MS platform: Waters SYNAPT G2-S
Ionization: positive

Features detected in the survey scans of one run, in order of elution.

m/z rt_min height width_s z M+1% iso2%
310.1278 8.50 2.2e4 30 1 25 -
302.2182 8.50 2.0e4 16 - - -
148.0968 8.50 1.1e4 16 - - -
211.0689 8.59 2.7e5 12 - - -
427.1382 8.59 2.4e5 12 - - -
136.0619 8.59 1.0e5 21 - - -
110.0714 8.59 9.3e4 17 - - -
156.0766 8.59 3.8e4 17 - - -
617.3595 8.59 1.7e4 17 - - -
144.0655 8.59 1.6e4 17 - - -
797.4095 8.59 1.1e4 21 - - -
144.1019 8.59 1.0e4 43 - - -
248.1493 8.65 2.0e6 14 1 10 1
323.0382 8.65 1.2e6 14 - - -
276.0897 8.65 9.2e4 17 - - -
189.0757 8.65 8.4e4 14 - - -
240.0952 8.65 8.2e4 12 - - -
348.1691 8.65 7.5e4 17 - - -
294.1000 8.65 5.6e4 17 - - -
203.0524 8.65 5.2e4 17 - - -
379.1199 8.65 4.6e4 17 - - -
460.1672 8.65 3.9e4 17 - - -
334.0925 8.65 3.4e4 17 - - -
389.1305 8.65 3.0e4 17 - - -
240.0533 8.65 2.7e4 17 - - -
395.0937 8.65 2.5e4 17 - - -
350.0666 8.65 2.3e4 17 - - -
407.2277 8.65 2.0e4 14 - - -
212.1045 8.65 1.9e4 12 - - -
103.0390 8.65 1.7e4 17 - - -
145.0494 8.65 1.3e4 17 - - -
253.1169 8.65 1.3e4 22 - - -
364.1207 8.73 1.7e5 17 1 13 -
277.0898 8.73 5.5e4 17 - - -
307.0429 8.73 1.9e4 17 - - -
263.0733 8.73 1.8e4 17 - - -
162.1125 8.73 1.5e4 26 - - -
391.1004 8.73 1.3e4 12 - - -
262.1283 8.79 4.2e5 17 - - -
380.0946 8.79 2.6e5 14 1 12 12
244.1178 8.79 2.0e5 26 - - -
216.1229 8.79 1.4e5 17 - - -
204.1343 8.79 6.0e4 17 1 9 -
157.0972 8.79 5.3e4 17 - - -
779.3882 8.79 3.6e4 17 - - -
202.0687 8.79 3.4e4 21 - - -
118.0863 8.79 2.5e4 17 - - -
143.0313 8.79 1.9e4 30 - - -
130.0864 8.79 1.6e4 38 - - -
116.0706 8.79 1.1e4 17 - - -
241.1545 8.79 1.0e4 80 - - -
196.0961 8.79 1.0e4 30 - - -
795.3629 8.88 6.8e4 21 - - -
288.2026 8.88 3.0e4 12 - - -
308.1126 8.88 1.0e4 12 - - -
186.1060 8.94 2.4e6 12 1 9 3
230.0959 8.94 1.1e6 12 1 9 4
457.1671 8.94 5.3e5 12 1 19 -
497.1375 8.94 4.6e5 12 1 19 15
127.0326 8.94 3.8e5 12 1 5 3
459.1819 8.94 3.6e5 12 - - -
268.0513 8.94 3.5e5 21 1 9 10
481.1643 8.94 2.3e5 12 - - -
252.0776 8.94 8.8e4 12 - - -
184.0903 8.94 8.0e4 26 - - -
479.1489 8.94 7.8e4 16 1 22 -
310.1153 8.94 4.4e4 12 1 17 -
398.0939 8.94 3.9e4 12 - - -
354.1044 8.94 1.6e4 21 1 20 -
413.1776 8.94 1.3e4 16 - - -
245.1071 8.94 1.2e4 26 - - -
495.1228 9.00 2.0e5 16 1 21 -
176.1280 9.00 6.7e4 16 - - -
297.1440 9.00 5.7e4 12 - - -
436.0492 9.00 1.8e4 16 1 18 -
229.0873 9.00 1.6e4 16 - - -
244.0748 9.00 1.1e4 16 1 19 -
392.0604 9.00 1.1e4 16 - - -
203.1391 9.08 1.2e5 22 1 10 -
245.1608 9.08 2.4e4 17 - - -
160.0970 9.14 1.4e5 17 1 7 -
100.0758 9.14 1.9e4 17 - - -
758.2189 9.14 1.3e4 30 1 73 58
369.2485 9.14 1.3e4 42 1 22 -
832.2386 9.14 1.1e4 30 - - -
270.0638 9.23 2.6e5 14 1 8 -
252.0533 9.23 1.4e5 14 - - -
204.0322 9.23 2.5e4 14 - - -
283.0622 9.23 2.0e4 17 1 13 -
138.0221 9.23 1.9e4 14 - - -
126.0222 9.23 1.8e4 17 - - -
306.0069 9.23 1.0e4 22 - - -
290.0090 9.29 9.1e4 14 - - -
417.2442 9.29 7.9e4 14 - - -
510.1931 9.29 3.8e4 14 - - -
143.0814 9.29 2.8e4 14 - - -
273.9544 9.29 2.2e4 14 - - -
201.9334 9.29 1.7e4 17 - - -
597.7280 9.29 1.1e4 12 - - -
548.1487 9.37 1.1e4 16 1 31 -
272.9767 9.43 1.5e5 17 - - -
363.9858 9.49 4.9e5 16 1 8 17
243.9441 9.49 1.0e5 12 - - -
245.9417 9.49 1.6e4 25 - - -
469.0947 9.58 1.8e5 14 1 16 9
195.9771 9.58 8.1e4 17 - - -
507.0503 9.58 5.4e4 22 1 16 -
165.9665 9.64 3.3e5 12 - - -
390.9457 9.64 4.6e4 12 - - -
167.9648 9.64 3.7e4 12 - - -
176.8753 9.72 1.2e6 33 1 1 20
136.9403 9.72 1.4e5 22 - - -
234.9169 9.72 8.8e4 22 - - -
361.9196 9.72 5.0e4 12 - - -
263.9431 9.72 4.3e4 12 - - -
334.8919 9.72 2.3e4 22 - - -
401.8543 9.72 2.2e4 12 - - -
236.9151 9.72 1.8e4 22 - - -
138.9384 9.72 1.8e4 22 - - -
695.7844 9.72 1.5e4 25 - - -
459.8961 9.72 1.4e4 25 - - -
499.8306 9.72 1.4e4 12 - - -
180.8716 9.72 1.4e4 33 - - -
486.8359 9.72 1.3e4 22 - - -
332.8935 9.78 9.0e4 22 - - -
372.8281 9.78 5.0e4 22 - - -
200.0680 9.78 3.8e4 12 - - -
666.7588 9.78 3.2e4 22 - - -
470.8045 9.78 3.1e4 22 - - -
568.7821 9.78 2.9e4 22 - - -
804.6706 9.78 2.6e4 22 1 31 83
412.7628 9.78 1.9e4 33 - - -
374.8263 9.78 1.8e4 22 - - -
668.7576 9.78 1.8e4 22 - - -
510.7390 9.78 1.7e4 30 - - -
608.7157 9.78 1.7e4 30 - - -
290.8828 9.78 1.5e4 22 - - -
472.8032 9.78 1.4e4 22 - - -
570.7799 9.78 1.4e4 22 - - -
706.6928 9.78 1.3e4 26 - - -
330.8181 9.78 1.3e4 30 - - -
766.7335 9.78 1.2e4 22 - - -
176.9307 9.78 1.1e4 21 - - -
624.7473 9.78 1.1e4 26 - - -
610.7144 9.78 1.0e4 30 - - -
428.7943 9.78 1.0e4 30 - - -
708.6918 9.78 1.0e4 26 - - -
314.7867 9.87 2.5e4 37 - - -
452.6979 9.87 2.2e4 16 - - -
370.7527 9.87 1.8e4 42 - - -
132.0768 9.87 1.6e4 12 - - -
590.6099 9.87 1.2e4 16 1 50 75
454.6959 9.87 1.0e4 16 - - -
162.1125 9.93 4.6e5 17 1 7 -
103.0390 9.93 3.6e4 17 - - -
102.0914 9.93 1.0e4 17 - - -
447.0235 9.99 4.8e4 25 - - -
639.2003 9.99 3.1e4 12 - - -
409.0674 9.99 2.2e4 12 - - -
371.0411 9.99 1.9e4 12 - - -
272.9771 9.99 1.0e4 16 - - -
304.1749 10.21 4.2e5 12 - - -
222.9880 10.21 2.6e5 14 - - -
130.0500 10.21 9.2e4 14 - - -
348.0693 10.21 6.6e4 17 - - -
385.1276 10.28 2.6e5 14 - - -
136.0619 10.28 1.1e5 14 - - -
422.1043 10.28 8.6e4 17 - - -
556.2163 10.28 6.8e4 17 - - -
229.1181 10.28 2.7e4 12 - - -
236.0792 10.28 2.2e4 16 - - -
588.1883 10.36 2.9e5 12 1 24 -
334.1853 10.36 2.6e5 17 - - -
110.0714 10.36 1.4e5 25 - - -
156.0767 10.36 6.5e4 25 - - -
276.1445 10.36 4.6e4 16 - - -
189.0871 10.36 2.8e4 12 - - -
231.9884 10.36 2.5e4 12 - - -
333.0683 10.36 1.5e4 21 - - -
229.1544 10.36 1.0e4 16 - - -
248.1127 10.42 2.8e5 12 - - -
273.1076 10.42 1.4e5 21 1 12 -
291.1181 10.42 9.5e4 16 1 12 -
225.0868 10.42 8.4e4 16 1 10 -
208.0603 10.42 5.4e4 16 1 11 -
385.0396 10.42 2.7e4 12 - - -
290.1340 10.42 2.6e4 12 - - -
252.0722 10.42 2.5e4 12 - - -
555.2322 10.42 2.0e4 17 - - -
302.1591 10.42 1.6e4 12 - - -
238.0709 10.42 1.5e4 16 - - -
329.0743 10.42 1.3e4 21 - - -
146.1176 10.48 2.7e5 16 - - -
332.1698 10.48 1.8e5 16 - - -
347.0844 10.48 1.0e5 16 1 14 -
309.1285 10.48 5.2e4 16 1 14 -
147.0765 10.48 2.6e4 16 - - -
256.0814 10.48 1.3e4 16 - - -
290.1595 10.56 1.5e6 14 1 12 -
288.1438 10.56 1.1e5 26 - - -
